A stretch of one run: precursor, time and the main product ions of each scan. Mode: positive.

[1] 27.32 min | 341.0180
5–25 %: m/z 123.087 267.280 283.164 295.181 309.282 322.221 324.370
25–60 %: m/z 281.208 285.326 296.301 299.204 325.113 326.015
> 60 %: m/z 323.302

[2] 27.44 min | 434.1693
25–60 %: m/z 237.019 416.969
> 60 %: m/z 385.094

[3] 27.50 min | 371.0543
≤ 5 %: m/z 269.094 325.264
5–25 %: m/z 128.974 146.972 241.068 295.006 310.969 326.189 352.289
25–60 %: m/z 195.019 259.185 353.127 355.098
> 60 %: m/z 329.008

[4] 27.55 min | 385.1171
≤ 5 %: m/z 103.075 167.055 237.079 297.046
5–25 %: m/z 149.045 281.051 299.062
25–60 %: m/z 181.071 324.326
> 60 %: m/z 163.060

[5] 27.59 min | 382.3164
≤ 5 %: m/z 125.050 222.232 283.261 347.320
5–25 %: m/z 322.273 365.282
25–60 %: m/z 337.269 364.263
> 60 %: m/z 103.080 175.164

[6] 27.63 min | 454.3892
≤ 5 %: m/z 313.349 394.430 395.282 396.297
5–25 %: m/z 95.044 436.346 437.347
25–60 %: m/z 409.303
> 60 %: m/z 134.988 391.202

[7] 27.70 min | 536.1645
≤ 5 %: m/z 147.065 225.043
5–25 %: m/z 167.055 221.084 223.063 239.095 326.965 341.018 344.976 359.029
25–60 %: m/z 415.037
> 60 %: m/z 149.045 281.051 299.062

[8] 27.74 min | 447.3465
≤ 5 %: m/z 149.040 384.400 389.268
5–25 %: m/z 387.268 402.312 430.385
25–60 %: m/z 307.158 429.354
> 60 %: m/z 141.064 289.087 431.133

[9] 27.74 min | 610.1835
≤ 5 %: m/z 344.976
5–25 %: m/z 149.045 221.084 239.095 266.999 281.051 299.062 400.985 415.036 418.996
25–60 %: m/z 285.010
> 60 %: m/z 355.070

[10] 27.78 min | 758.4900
5–25 %: m/z 282.121 341.051 355.079 504.162 573.561 695.650 698.515 699.517 741.442
25–60 %: m/z 429.027 740.529
> 60 %: m/z 184.009 280.997 503.183

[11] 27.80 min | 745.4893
≤ 5 %: m/z 325.254 647.596 728.434
5–25 %: m/z 269.131 410.216 508.394 604.628 686.516 727.545
25–60 %: m/z 191.005 532.231 588.264
> 60 %: m/z 644.414 700.375

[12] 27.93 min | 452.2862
≤ 5 %: m/z 393.264 406.461 410.374 433.509
5–25 %: m/z 389.283 394.426 434.390 435.377
> 60 %: m/z 407.263

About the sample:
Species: Mus musculus
Acquired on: LTQ Orbitrap Velos
Method: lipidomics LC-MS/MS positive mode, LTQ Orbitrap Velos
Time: 7 days
Material: lung
Project: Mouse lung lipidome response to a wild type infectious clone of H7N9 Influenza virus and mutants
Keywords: omics, lipidomics, H7N9
Accession: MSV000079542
